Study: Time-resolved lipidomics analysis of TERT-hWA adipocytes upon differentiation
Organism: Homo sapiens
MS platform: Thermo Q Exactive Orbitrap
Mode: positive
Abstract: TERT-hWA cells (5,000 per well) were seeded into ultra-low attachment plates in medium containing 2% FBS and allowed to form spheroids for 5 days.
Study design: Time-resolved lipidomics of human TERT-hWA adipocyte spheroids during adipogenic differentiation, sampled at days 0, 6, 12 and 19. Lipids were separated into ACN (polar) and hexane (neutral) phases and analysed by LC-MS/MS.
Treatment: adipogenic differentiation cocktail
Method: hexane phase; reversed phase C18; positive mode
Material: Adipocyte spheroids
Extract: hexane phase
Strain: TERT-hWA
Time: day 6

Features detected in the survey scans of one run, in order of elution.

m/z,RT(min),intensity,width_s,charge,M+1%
925.7635,22.45,1.3e5,38,-,-
333.3001,22.45,8.9e4,1016,-,-
344.1048,22.45,8.5e4,1204,-,-
285.2984,22.45,7.0e4,655,-,-
439.8725,22.45,6.6e4,300,-,-
298.2460,22.45,6.1e4,37,-,-
754.3383,22.45,5.9e4,46,-,-
488.3952,22.45,5.5e4,19,-,-
291.8719,22.45,5.4e4,35,-,-
277.1780,22.45,5.3e4,37,-,-
278.2694,22.45,5.0e4,70,-,-
504.8484,22.45,4.8e4,21,-,-
437.8758,22.49,1.9e5,401,-,-
944.8643,22.49,1.5e5,21,1,67
411.1727,22.49,1.5e5,682,-,-
279.2321,22.49,1.4e5,870,-,-
457.2777,22.49,1.4e5,526,-,-
270.9780,22.49,7.2e4,634,-,-
379.2524,22.49,6.6e4,13,-,-
322.2228,22.49,6.1e4,51,-,-
777.8134,22.49,5.4e4,223,-,-
319.2247,22.53,1.7e5,846,-,-
480.8414,22.53,1.5e5,388,-,-
626.8451,22.53,9.9e4,962,-,-
470.8126,22.53,7.9e4,666,-,-
563.8223,22.53,7.2e4,342,-,-
672.7782,22.53,5.6e4,29,-,-
274.1649,22.53,4.8e4,29,-,-
558.8578,22.58,1.2e5,1031,-,-
750.7943,22.58,9.6e4,893,-,-
719.8550,22.58,6.5e4,217,-,-
429.8442,22.58,5.4e4,105,-,-
641.8387,22.62,8.4e4,383,-,-
420.9687,22.62,7.3e4,308,-,-
899.7477,22.67,1.6e5,21,1,66
383.3313,22.71,1.1e5,65,-,-
372.0664,22.71,7.9e4,251,-,-
908.7779,22.71,7.0e4,65,-,-
394.3016,22.71,6.9e4,273,-,-
961.8223,22.71,6.7e4,11,-,-
355.2820,22.71,5.5e4,78,-,-
300.2171,22.71,4.3e4,21,-,-
918.8497,22.75,1.4e5,38,1,77
374.0635,22.75,8.5e4,243,-,-
684.8041,22.80,7.1e4,437,-,-
898.7933,22.80,5.5e4,33,-,-
923.8070,22.85,8.6e4,22,1,65
873.7325,22.89,8.2e4,11,-,-
708.5130,22.89,7.1e4,156,-,-
358.2510,22.89,6.0e4,166,-,-
421.8891,22.89,4.6e4,27,-,-
984.8970,22.94,1.3e5,27,1,79
488.9564,22.94,5.4e4,243,-,-
989.8524,22.98,6.8e4,19,1,64
979.8104,22.98,6.5e4,11,-,-
504.8479,22.98,5.1e4,41,-,-
385.2924,22.98,4.6e4,38,-,-
317.1943,22.98,4.5e4,27,-,-
897.7903,23.03,6.8e4,14,-,-
325.2211,23.03,5.9e4,177,-,-
422.2905,23.03,5.1e4,24,-,-
368.2647,23.03,4.6e4,13,-,-
285.9650,23.03,4.6e4,54,-,-
321.2060,23.03,4.0e4,22,-,-
372.1366,23.07,4.5e4,62,-,-
892.8337,23.12,1.1e5,51,1,59
429.3195,23.12,5.5e4,220,-,-
304.3004,23.12,4.6e4,30,-,-
964.7863,23.12,4.3e4,24,-,-
828.8115,23.16,1.0e5,284,-,-
352.2340,23.16,4.6e4,11,-,-
571.4367,23.21,5.4e4,41,-,-
311.1846,23.21,4.3e4,19,-,-
281.1365,23.21,4.0e4,30,-,-
937.8212,23.29,2.6e5,27,1,64
953.7942,23.29,5.7e4,19,-,-
300.2171,23.29,4.2e4,16,-,-
313.3661,23.34,1.6e5,1191,-,-
406.7863,23.34,5.8e4,32,-,-
866.8201,23.39,5.1e4,11,-,-
820.7794,23.39,4.4e4,40,-,-
577.5395,23.48,8.9e4,249,-,-
576.3693,23.48,4.4e4,24,-,-
911.8052,23.57,2.1e5,19,1,63
422.3268,23.57,9.6e4,599,-,-
414.1837,23.57,5.6e4,254,-,-
321.2059,23.57,4.3e4,38,-,-
520.4377,23.61,4.4e4,35,-,-
304.1758,23.66,4.6e4,59,-,-
315.1498,23.66,4.6e4,22,-,-
283.1157,23.66,4.2e4,16,-,-
338.3422,23.66,4.1e4,19,-,-
310.2003,23.66,4.1e4,24,-,-
570.4373,23.70,1.9e5,257,-,-
588.5532,23.75,4.0e4,56,-,-
326.3422,23.79,4.5e4,94,-,-
601.4721,23.79,4.1e4,19,-,-
402.3583,23.79,4.1e4,16,-,-
497.8315,23.79,4.0e4,41,-,-
349.2369,23.79,4.0e4,41,-,-
305.1725,23.79,3.7e4,27,-,-
986.9124,23.84,2.3e5,22,1,67
991.8676,23.84,1.4e5,19,1,60
308.9407,23.84,4.5e4,14,-,-
880.8337,23.89,2.0e5,19,1,61
885.7900,23.89,1.0e5,16,-,-
553.1985,23.93,4.6e4,30,-,-
567.5743,23.97,4.0e4,38,-,-
385.2923,24.07,4.8e4,27,-,-
289.1779,24.07,4.7e4,87,-,-
369.2975,24.07,4.2e4,19,-,-
339.1420,24.11,4.6e4,40,-,-
317.1360,24.11,4.5e4,27,-,-
330.2642,24.11,4.1e4,35,-,-
260.1496,24.15,4.3e4,37,-,-
276.1195,24.15,4.1e4,29,-,-
680.8669,24.15,3.3e4,24,-,-
960.8967,24.20,2.5e5,27,1,61
965.8520,24.20,1.4e5,27,1,62
832.2421,24.20,4.7e4,54,-,-
309.1314,24.20,4.5e4,16,-,-
356.3892,24.20,4.0e4,38,-,-
585.3763,24.20,3.8e4,30,-,-
507.8600,24.20,3.8e4,21,-,-
335.2561,24.24,5.0e4,105,-,-
297.2792,24.24,3.9e4,19,-,-
571.4351,24.29,5.3e4,115,-,-
402.3582,24.29,4.9e4,96,-,-
258.1704,24.29,4.6e4,96,-,-
363.3109,24.33,4.4e4,38,-,-
939.8361,24.37,6.0e4,13,-,-
478.9277,24.37,4.8e4,19,-,-
267.2686,24.37,4.2e4,21,-,-
311.2203,24.37,4.1e4,32,-,-
365.3460,24.37,3.8e4,19,-,-
286.2017,24.42,4.9e4,102,-,-
567.8929,24.42,4.3e4,43,-,-
274.1886,24.42,4.3e4,46,-,-
377.2690,24.42,3.9e4,21,-,-
934.8812,24.47,1.1e5,21,1,56
293.1363,24.47,4.4e4,21,-,-
310.9133,24.47,4.4e4,88,-,-
820.7786,24.47,4.0e4,19,-,-
285.9650,24.51,4.6e4,32,-,-
464.2929,24.51,4.4e4,51,-,-
281.1364,24.51,4.3e4,48,-,-
315.1497,24.51,4.2e4,21,-,-
761.2212,24.51,4.1e4,19,-,-
336.2021,24.55,4.2e4,37,-,-
297.1686,24.55,4.1e4,48,-,-
309.1678,24.60,4.6e4,27,-,-
305.1724,24.60,4.2e4,45,-,-
271.0332,24.64,7.5e4,238,-,-
283.1156,24.64,4.4e4,37,-,-
369.2976,24.64,3.8e4,40,-,-
317.1942,24.69,5.1e4,144,-,-
389.2544,24.69,4.7e4,27,-,-
310.2006,24.73,5.3e4,21,-,-
736.5440,24.73,5.0e4,137,-,-
964.7862,24.73,3.8e4,24,-,-
317.1361,24.73,3.6e4,53,-,-
283.1755,24.78,5.1e4,27,-,-
308.2073,24.78,4.9e4,206,-,-
305.2455,24.78,4.8e4,101,-,-
379.2529,24.78,4.4e4,45,-,-
317.1153,24.82,1.5e5,259,-,-
886.7671,24.82,5.0e4,27,-,-
281.2109,24.82,4.5e4,45,-,-
399.1786,24.82,4.4e4,32,-,-
338.3420,24.82,4.1e4,19,-,-
307.2251,24.82,3.9e4,32,-,-
908.8653,24.87,7.9e4,24,1,72
297.1313,24.87,4.6e4,99,-,-
330.2640,24.87,4.3e4,13,-,-
454.2932,24.87,4.2e4,16,-,-
341.9303,24.87,4.2e4,27,-,-
300.2537,24.87,4.1e4,77,-,-
341.0940,24.87,3.9e4,43,-,-
355.2818,24.91,5.6e4,83,-,-
575.8483,24.91,3.8e4,19,-,-
457.3506,24.91,3.7e4,29,-,-
538.1453,24.95,3.9e4,35,-,-
556.9443,24.95,3.7e4,24,-,-
463.1315,25.00,4.7e4,51,-,-
567.5742,25.00,4.5e4,85,-,-
988.9281,25.04,1.4e5,21,1,79
993.8829,25.04,6.4e4,16,1,97
270.1125,25.04,4.1e4,13,-,-
369.1888,25.09,4.2e4,27,-,-
425.9071,25.09,3.8e4,21,-,-
478.9276,25.13,4.6e4,40,-,-
357.9194,25.13,4.4e4,19,-,-
377.2690,25.18,4.5e4,56,-,-
432.2813,25.18,4.2e4,32,-,-
421.8888,25.18,4.0e4,19,-,-
295.1156,25.22,5.1e4,220,-,-
962.9124,25.26,6.6e4,16,1,73
680.8673,25.26,4.9e4,120,-,-
332.3315,25.31,4.8e4,114,-,-
409.9183,25.31,3.9e4,45,-,-
408.3326,25.31,3.7e4,16,-,-
385.1543,25.35,4.9e4,80,-,-
316.2121,25.35,4.6e4,80,-,-
419.3522,25.35,3.9e4,16,-,-
311.2201,25.40,4.0e4,53,-,-
553.1984,25.44,4.1e4,24,-,-
485.3598,25.44,4.0e4,40,-,-
464.2927,25.48,5.4e4,45,-,-
379.2530,25.53,4.5e4,27,-,-
493.8944,25.57,3.4e4,21,-,-
456.2303,25.62,4.1e4,34,-,-
832.2418,25.62,4.0e4,21,-,-
309.1313,25.62,3.9e4,21,-,-
279.1939,25.66,4.2e4,69,-,-
384.3474,25.71,5.5e4,98,-,-
754.3386,25.71,4.9e4,101,-,-
702.5371,25.71,4.6e4,112,-,-
498.4006,25.71,4.0e4,34,-,-
513.3716,25.75,8.2e4,591,-,-
256.0796,25.75,5.3e4,133,-,-
332.8972,25.75,4.3e4,37,-,-
267.2686,25.75,4.1e4,27,-,-
257.1843,25.79,4.4e4,34,-,-
406.7860,25.84,4.7e4,32,-,-
551.5148,25.84,4.7e4,16,-,-
355.2892,25.84,4.3e4,24,-,-
361.8563,25.84,4.2e4,48,-,-
385.1543,25.88,4.3e4,42,-,-
324.2380,25.88,3.7e4,16,-,-
327.1784,25.93,5.1e4,202,-,-
355.2820,25.93,4.7e4,32,-,-
391.2582,25.93,3.7e4,27,-,-
325.1629,25.97,5.4e4,203,-,-
257.2114,25.97,4.0e4,32,-,-
258.1704,26.02,5.0e4,48,-,-
400.8846,26.02,5.0e4,37,-,-
548.3763,26.02,4.8e4,27,-,-
478.9278,26.02,4.6e4,27,-,-
287.1473,26.02,4.4e4,85,-,-
338.3420,26.02,4.2e4,40,-,-
369.1891,26.06,4.2e4,19,-,-
462.1471,26.10,4.5e4,19,-,-
736.5439,26.10,4.4e4,45,-,-
310.2002,26.10,3.9e4,24,-,-
708.5128,26.15,4.1e4,40,-,-
279.1941,26.15,4.0e4,24,-,-
571.4358,26.15,3.5e4,27,-,-
454.2933,26.19,4.7e4,27,-,-
701.2560,26.19,4.4e4,82,-,-
291.1569,26.19,4.1e4,56,-,-
410.9401,26.19,4.1e4,19,-,-
281.2109,26.19,4.0e4,58,-,-
761.2210,26.28,4.3e4,37,-,-
553.1985,26.28,3.9e4,29,-,-
355.2890,26.32,4.0e4,21,-,-
263.9355,26.37,5.3e4,27,-,-
269.0746,26.41,5.5e4,189,-,-
670.8382,26.46,5.0e4,146,-,-
270.1125,26.46,5.0e4,56,-,-
317.1362,26.46,4.4e4,74,-,-
555.4661,26.46,4.2e4,64,-,-
409.9183,26.50,4.3e4,74,-,-
309.1314,26.50,4.2e4,13,-,-
470.3333,26.55,4.4e4,26,-,-
369.2975,26.55,4.0e4,16,-,-
362.2162,26.59,4.4e4,11,-,-
612.8795,26.63,7.6e4,222,-,-
554.1768,26.72,9.7e4,958,-,-
498.4008,26.72,4.7e4,26,-,-
736.5438,26.72,4.5e4,16,-,-
553.1990,26.72,4.4e4,19,-,-
269.2478,26.77,1.7e5,868,-,-
272.1495,26.77,1.2e5,789,-,-
351.3303,26.77,8.1e4,857,-,-
524.8347,26.77,5.9e4,56,-,-
429.8439,26.77,5.8e4,178,-,-
274.1886,26.77,5.7e4,29,-,-
761.2213,26.77,5.2e4,32,-,-
264.8529,26.77,5.0e4,199,-,-
319.2846,26.81,6.0e4,437,-,-
323.1470,26.81,5.2e4,200,-,-
252.0507,26.81,4.9e4,50,-,-
362.2272,26.81,4.5e4,16,-,-
330.2640,26.81,4.1e4,21,-,-
441.7885,26.86,9.5e4,558,-,-
567.5742,26.86,5.4e4,151,-,-
702.5365,26.86,5.0e4,53,-,-
483.4094,26.90,1.3e5,1145,-,-
263.6846,26.90,1.2e5,85,-,-
832.2417,26.90,5.6e4,98,-,-
335.2215,26.94,1.0e5,733,-,-
258.1704,26.94,4.8e4,64,-,-
546.3436,26.99,1.7e5,743,-,-
297.2792,26.99,6.0e4,164,-,-
519.3606,26.99,5.8e4,274,-,-
585.3762,26.99,4.8e4,56,-,-
279.1944,26.99,4.3e4,32,-,-
355.2818,26.99,4.2e4,32,-,-
280.1756,26.99,4.2e4,24,-,-
325.2924,26.99,4.2e4,24,-,-
646.4603,27.03,8.5e4,609,-,-
638.6570,27.03,7.9e4,585,-,-
263.9355,27.03,7.2e4,53,-,-
422.2903,27.03,6.2e4,556,-,-
281.2109,27.03,5.6e4,225,-,-
257.1751,27.03,5.5e4,156,-,-
379.2528,27.03,5.4e4,69,-,-
391.2583,27.03,5.0e4,188,-,-
383.3315,27.03,5.0e4,29,-,-
402.3582,27.03,4.9e4,125,-,-
649.4661,27.03,4.6e4,19,-,-
754.3384,27.08,7.2e4,278,-,-
415.3167,27.08,5.7e4,180,-,-
444.8777,27.08,4.8e4,34,-,-
492.4420,27.12,1.8e5,331,-,-
256.8508,27.12,1.5e5,300,-,-
356.2795,27.12,1.2e5,889,-,-
330.3006,27.12,7.1e4,610,-,-
500.2438,27.12,6.7e4,188,-,-
326.3420,27.12,5.9e4,225,-,-
475.4155,27.16,2.2e5,419,-,-
531.4781,27.16,9.2e4,403,-,-
613.1835,27.16,8.6e4,708,-,-
337.2354,27.16,8.3e4,674,-,-
470.2463,27.16,7.8e4,889,-,-
317.3054,27.16,6.6e4,668,-,-
529.4620,27.16,5.2e4,50,-,-
538.1451,27.16,5.2e4,69,-,-
553.1984,27.16,4.4e4,53,-,-
282.2795,27.16,4.0e4,27,-,-
370.1290,27.21,1.3e5,727,-,-
322.8686,27.21,8.4e4,185,-,-
667.9512,27.21,7.5e4,130,-,-
366.2529,27.21,6.7e4,61,-,-
407.8463,27.21,5.1e4,93,-,-
309.1313,27.21,4.8e4,29,-,-
341.0940,27.21,4.7e4,27,-,-
516.4270,27.25,7.6e4,406,-,-
281.8429,27.25,7.2e4,167,-,-
594.6025,27.25,7.2e4,567,-,-
666.6880,27.25,6.7e4,474,-,-
330.2641,27.25,5.5e4,66,-,-
368.2648,27.25,5.4e4,156,-,-
498.4005,27.25,5.1e4,72,-,-
539.5427,27.25,4.4e4,50,-,-
488.3955,27.30,6.7e4,148,-,-
338.3420,27.30,5.1e4,98,-,-
701.2558,27.30,4.8e4,98,-,-
544.4580,27.30,4.7e4,58,-,-
308.2798,27.34,2.4e5,1333,-,-
351.9123,27.34,1.8e5,146,-,-
289.9318,27.34,1.6e5,268,-,-
538.1647,27.34,1.3e5,528,1,35
252.9975,27.34,1.3e5,531,-,-
347.8905,27.34,1.1e5,225,-,-
257.1907,27.34,1.1e5,814,-,-
357.1470,27.34,9.6e4,504,-,-
311.1844,27.34,5.9e4,437,-,-
262.9129,27.39,2.3e5,368,-,-
330.9003,27.39,1.9e5,451,-,-
338.2691,27.39,1.2e5,536,-,-
255.1958,27.39,9.2e4,944,-,-
377.2690,27.39,6.5e4,215,-,-
363.2311,27.39,6.0e4,90,-,-
309.1677,27.39,5.4e4,151,-,-
305.1723,27.39,4.1e4,48,-,-
537.1671,27.43,1.9e5,556,-,-
265.2166,27.43,1.5e5,730,-,-
315.2533,27.43,1.2e5,878,-,-
295.2269,27.43,9.9e4,868,-,-
476.4189,27.43,7.6e4,461,-,-
557.4460,27.43,6.8e4,614,-,-
419.3521,27.43,6.6e4,289,-,-
274.1647,27.43,6.6e4,566,-,-
384.3473,27.43,5.5e4,103,-,-
390.8561,27.43,5.4e4,196,-,-
278.2693,27.43,5.4e4,389,-,-
257.2114,27.43,4.9e4,114,-,-
444.4053,27.43,3.9e4,19,-,-
275.2585,27.47,2.1e5,868,-,-
352.2480,27.47,1.3e5,609,-,-
299.2583,27.47,9.0e4,832,-,-
359.8593,27.47,8.3e4,658,-,-
378.8306,27.47,6.1e4,119,-,-
335.2560,27.47,5.9e4,172,-,-
269.0746,27.47,5.4e4,114,-,-
876.8009,27.47,4.9e4,114,-,-
577.5391,27.47,4.8e4,29,-,-
445.9711,27.52,1.4e5,135,-,-
291.8717,27.52,7.5e4,443,-,-
336.9025,27.52,6.1e4,27,-,-
311.2947,27.52,5.8e4,188,-,-
485.3598,27.52,5.3e4,204,-,-
339.1418,27.52,5.2e4,252,-,-
371.1016,27.52,5.2e4,50,-,-
374.3269,27.52,4.6e4,77,-,-
264.2537,27.56,1.8e5,1008,-,-
380.2799,27.56,1.3e5,606,-,-
288.1807,27.56,6.9e4,547,-,-
304.1758,27.56,6.2e4,281,-,-
